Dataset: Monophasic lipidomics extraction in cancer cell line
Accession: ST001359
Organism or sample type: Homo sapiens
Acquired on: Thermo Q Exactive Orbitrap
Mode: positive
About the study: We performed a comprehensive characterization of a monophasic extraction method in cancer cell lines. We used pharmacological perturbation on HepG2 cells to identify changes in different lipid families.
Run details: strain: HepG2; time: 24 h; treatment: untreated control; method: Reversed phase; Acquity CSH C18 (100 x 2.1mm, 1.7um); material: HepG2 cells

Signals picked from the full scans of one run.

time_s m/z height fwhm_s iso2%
43 418.7995 1.7e6 4 -
43 480.8420 1.7e6 4 -
43 562.8067 1.7e6 3 -
43 497.2374 1.7e6 5 -
43 274.8819 1.7e6 4 -
43 354.8953 1.5e6 4 -
43 538.8004 1.5e6 4 -
43 541.2639 1.4e6 4 -
43 614.8185 1.3e6 4 -
43 548.8298 1.2e6 3 -
43 596.7588 1.2e6 4 -
43 606.7879 1.1e6 3 -
43 604.7895 1.1e6 3 -
43 369.2508 1.0e6 10 -
43 339.9531 9.8e5 4 -
43 585.2900 9.5e5 4 -
43 672.7762 8.1e5 3 -
43 682.8061 8.0e5 4 -
43 286.9078 7.9e5 4 -
43 616.8168 7.9e5 3 -
43 629.3165 7.7e5 4 -
43 289.9368 7.5e5 4 -
43 742.7617 6.0e5 3 -
43 673.3429 5.2e5 4 -
43 740.7634 4.9e5 4 -
43 385.9740 4.1e5 4 -
43 761.3952 3.9e5 4 -
43 405.0239 3.9e5 4 -
44 362.9273 4.0e6 4 -
44 390.0120 3.5e6 5 -
44 442.0258 3.4e6 4 -
44 294.9397 3.3e6 4 -
44 378.9013 3.1e6 5 -
44 430.9150 3.1e6 4 -
44 446.8891 3.1e6 4 -
44 310.9137 3.1e6 5 -
44 436.8602 3.1e6 4 -
44 368.8724 2.9e6 4 -
44 504.8481 2.5e6 4 -
44 264.0825 2.2e6 5 -
44 365.1582 2.2e6 6 -
44 270.9784 2.2e6 4 -
44 281.9944 2.2e6 4 -
44 498.9029 2.0e6 4 -
44 514.8769 2.0e6 3 -
44 452.8343 1.6e6 3 -
44 510.0136 1.6e6 3 -
44 300.8848 1.6e6 4 -
44 248.8713 1.5e6 4 -
44 321.1319 1.3e6 6 -
44 582.8646 1.3e6 3 -
44 276.0018 1.2e6 5 -
44 520.8222 1.2e6 3 -
44 384.8466 1.2e6 3 -
44 370.8695 1.2e6 4 -
44 438.8575 1.2e6 4 -
44 447.9710 1.1e6 5 -
44 588.8099 1.0e6 3 -
44 499.9857 8.7e5 4 -
44 578.7801 8.3e5 3 -
44 454.8317 6.9e5 3 -
44 250.8686 6.7e5 4 -
44 646.7677 6.6e5 3 -
44 244.9243 6.2e5 4 -
44 333.9667 5.7e5 4 -
44 316.8590 5.3e5 4 -
44 311.9841 5.1e5 4 -
44 386.8437 4.7e5 3 -
44 708.0825 4.3e5 4 -
45 258.9002 3.3e6 5 -
45 368.0301 2.4e6 6 -
45 462.8632 1.8e6 4 -
45 394.8755 1.7e6 4 -
45 326.8878 1.7e6 4 -
45 277.1057 1.7e6 6 -
45 530.8510 1.2e6 4 -
45 297.9685 1.2e6 4 -
45 457.9999 1.2e6 4 -
45 286.9524 9.2e5 4 -
45 316.8797 8.7e5 3 -
45 248.8921 7.5e5 4 -
45 405.9862 7.3e5 4 -
45 280.0569 6.3e5 4 -
45 686.1010 4.7e5 6 -
45 260.8983 4.7e5 4 -
45 258.0747 4.5e5 4 -
45 264.8453 4.4e5 4 -
45 338.8616 4.2e5 3 -
45 348.0449 3.9e5 4 -
45 245.9549 3.6e5 4 -
45 452.8550 3.6e5 3 -
45 266.8428 3.0e5 3 -
45 525.2692 2.6e5 5 -
45 291.9756 2.2e5 4 -
46 273.1682 2.8e6 5 -
46 346.0481 2.1e6 6 -
46 274.8743 9.2e5 5 -
46 244.0120 4.9e5 5 -
46 332.8537 4.8e5 4 -
46 342.8618 4.7e5 3 -
